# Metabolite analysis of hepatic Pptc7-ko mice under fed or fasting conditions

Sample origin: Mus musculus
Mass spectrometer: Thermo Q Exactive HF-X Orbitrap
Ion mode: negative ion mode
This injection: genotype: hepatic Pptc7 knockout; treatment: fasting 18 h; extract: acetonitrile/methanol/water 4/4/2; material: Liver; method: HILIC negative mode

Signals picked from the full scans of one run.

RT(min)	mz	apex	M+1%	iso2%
9.04	113.023	6.6e5	-	-
9.04	456.995	5.6e5	-	-
9.05	99.008	1.1e6	-	-
9.05	219.977	7.2e5	-	-
9.06	116.034	2.8e6	5	-
9.09	141.047	8.3e5	-	-
9.12	146.081	5.7e5	-	-
9.14	374.992	1.4e6	-	-
9.14	174.992	7.2e5	-	-
9.15	85.003	1.1e6	-	-
9.15	135.970	1.1e6	-	-
9.16	140.986	9.7e5	-	-
9.17	116.034	2.3e6	-	-
9.18	99.008	9.9e5	-	-
9.19	84.950	1.6e6	-	-
9.20	108.995	1.1e6	-	-
9.21	140.907	1.6e6	-	-
9.21	356.064	5.8e5	-	-
9.22	274.061	2.3e6	10	-
9.22	258.083	1.2e6	18	14
9.22	187.108	9.1e5	-	-
9.22	239.096	5.6e5	-	-
9.23	198.074	4.3e6	8	-
9.23	296.135	3.9e6	12	-
9.23	75.008	1.7e6	-	-
9.23	99.008	9.3e5	-	-
9.23	212.059	8.1e5	-	-
9.23	255.072	8.0e5	-	-
9.24	102.055	7.9e5	-	-
9.25	367.105	1.2e6	12	-
9.25	98.024	9.0e5	-	-
9.25	149.045	7.2e5	-	-
9.25	269.087	5.7e5	-	-
9.26	326.109	1.1e6	-	-
9.26	74.024	8.7e5	-	-
9.26	102.019	7.2e5	-	-
9.26	231.023	6.0e5	-	-
9.27	84.950	1.7e6	-	-
9.27	87.008	1.2e6	-	-
9.27	131.034	9.0e5	-	-
9.27	165.033	6.1e5	-	-
9.28	152.995	2.6e6	4	-
9.28	141.123	1.1e6	-	-
9.28	314.945	5.9e5	-	-
9.29	220.995	1.1e6	-	-
9.29	141.048	6.5e5	-	-
9.29	125.023	6.0e5	-	-
9.29	140.986	5.9e5	-	-
9.30	143.034	3.2e6	-	-
9.30	131.034	1.1e6	-	-
9.30	308.098	9.7e5	-	-
9.30	378.241	8.2e5	21	-
9.31	85.028	1.8e6	-	-
9.31	95.013	5.8e5	-	-
9.32	222.134	3.8e6	10	-
9.32	108.995	6.0e5	-	-
9.33	140.985	8.0e5	-	-
9.35	101.023	5.3e6	5	-
9.36	221.066	3.2e6	8	-
9.36	120.037	1.3e6	-	-
9.38	146.045	4.5e6	5	-
9.38	140.907	1.7e6	-	-
9.38	116.024	1.6e6	-	-
9.38	130.086	1.5e6	-	-
9.38	141.123	1.4e6	-	-
9.38	360.130	9.5e5	16	-
9.39	262.069	1.1e6	12	-
9.40	152.995	1.4e6	-	-
9.42	205.065	6.5e5	-	-
9.43	127.001	1.3e6	-	-
9.43	99.008	1.1e6	-	-
9.45	129.018	1.2e6	-	-
9.46	116.024	1.7e6	-	-
9.47	269.075	1.3e6	-	-
9.47	145.061	1.0e6	-	-
9.47	141.123	1.0e6	-	-
9.47	85.003	8.3e5	-	-
9.47	272.050	8.0e5	-	-
9.48	140.985	7.8e5	-	-
9.49	124.006	1.9e6	-	-
9.49	128.071	1.9e6	8	-
9.49	79.956	1.4e6	-	-
9.49	180.087	1.0e6	-	-
9.49	166.017	8.2e5	-	-
9.54	91.029	1.2e6	-	-
9.54	119.946	7.8e5	-	-
9.54	141.126	5.6e5	-	-
9.55	203.067	1.4e6	7	-
9.55	140.908	1.4e6	-	-
9.56	116.024	1.8e6	-	-
9.56	141.123	7.1e5	-	-
9.57	85.003	6.7e5	-	-
9.57	105.018	6.4e5	-	-
9.58	120.037	1.3e6	-	-
9.58	116.928	7.8e5	-	-
9.58	173.092	3.3e6	9	-
9.58	145.013	1.3e6	-	-
9.58	298.102	8.6e5	-	-
9.58	148.969	8.2e5	-	-
9.58	131.082	7.7e5	-	-
9.58	254.961	7.3e5	-	-
9.59	141.047	6.4e5	-	-
9.60	140.984	5.6e5	-	-
9.61	173.056	4.6e6	5	-
9.61	79.956	1.0e6	-	-
9.61	111.008	9.4e5	-	-
9.61	124.006	8.7e5	-	-
9.64	196.072	3.6e6	11	-
9.65	310.902	2.4e6	-	-
9.65	370.868	1.4e6	28	18
9.65	391.908	1.4e6	24	16
9.65	167.931	1.3e6	-	-
9.66	292.891	1.9e6	-	-
9.66	292.946	1.6e6	-	-
9.66	286.912	1.0e6	-	-
9.66	314.929	9.9e5	-	-
9.66	140.986	7.8e5	-	-
9.68	146.850	6.4e5	-	-
9.69	141.123	8.2e5	-	-
9.70	313.931	4.9e6	-	-
9.70	140.986	7.0e5	-	-
9.70	453.112	6.8e5	18	-
9.71	136.990	8.9e5	-	-
9.71	348.087	7.4e5	-	-
9.76	99.008	1.7e6	-	-
9.76	528.688	6.8e5	47	-
9.77	129.018	1.8e6	-	-
9.77	112.987	1.4e6	-	-
9.77	270.101	5.6e5	-	-
9.78	173.008	4.4e6	8	-
9.78	151.017	3.3e6	-	-
9.78	290.945	2.5e6	13	-
9.78	196.058	1.9e6	9	-
9.78	116.024	1.8e6	-	-
9.78	537.665	1.4e6	56	-
9.78	111.008	1.3e6	-	-
9.78	220.007	1.3e6	-	-
9.78	253.752	6.1e5	-	-
9.78	154.876	6.0e5	-	-
9.79	88.039	2.4e6	-	-
9.79	99.008	1.8e6	-	-
9.79	131.045	1.0e6	-	-
9.80	79.956	1.7e6	-	-
9.80	207.050	1.4e6	-	-
9.80	524.656	4.5e6	59	-
9.80	190.035	6.2e5	-	-
9.80	507.665	5.6e5	44	-
9.81	512.656	3.8e6	42	-
9.81	123.901	1.6e6	-	-
9.81	174.016	7.5e5	-	-
9.81	311.062	5.9e5	-	-
9.82	351.056	2.1e6	-	-
9.82	84.950	1.9e6	-	-
9.82	184.058	1.7e6	-	-
9.82	274.950	1.4e6	-	-
9.82	258.986	7.2e5	-	-
9.82	175.593	6.8e5	-	-
9.82	174.457	6.6e5	-	-
9.83	511.648	1.3e6	43	-
9.83	198.043	7.2e5	-	-
9.84	116.024	1.6e6	-	-
9.84	103.039	1.5e6	-	-
9.85	510.640	6.2e5	39	-
9.86	174.983	2.9e6	-	-
9.86	498.641	2.7e6	52	-
9.87	497.633	2.0e6	44	-
9.87	253.002	1.5e6	-	-
9.87	120.037	1.1e6	-	-
9.87	114.935	1.0e6	-	-
9.87	174.902	6.6e5	-	-
9.87	257.027	6.0e5	-	-
9.88	116.006	6.1e5	-	-
9.89	260.002	9.3e5	-	-
9.89	85.003	7.4e5	-	-
9.89	174.903	7.3e5	-	-
9.89	492.642	6.8e5	51	-
9.89	522.670	5.7e5	33	-
9.89	496.625	5.8e5	54	-
9.90	473.634	5.1e6	37	-
9.90	371.083	1.0e6	-	-
9.91	232.979	4.1e6	-	-
9.91	174.954	1.8e6	-	-
9.91	484.625	1.1e6	40	-
9.91	259.130	9.2e5	-	-
9.92	472.626	2.4e6	42	-
9.95	357.089	4.4e6	14	-
9.96	116.024	1.6e6	-	-
9.96	96.975	9.9e5	-	-
9.97	134.894	5.1e6	-	-
9.97	159.029	4.1e6	8	-
9.97	459.618	3.3e6	31	-
9.97	158.938	3.3e6	-	-
9.97	586.095	2.8e6	18	5
9.97	391.571	2.6e6	29	-
9.97	84.950	2.3e6	-	-
9.97	272.883	2.0e6	-	-
9.97	230.996	1.9e6	-	-
9.97	136.891	1.6e6	-	-
9.97	314.930	1.6e6	-	-
9.97	236.953	1.2e6	22	-
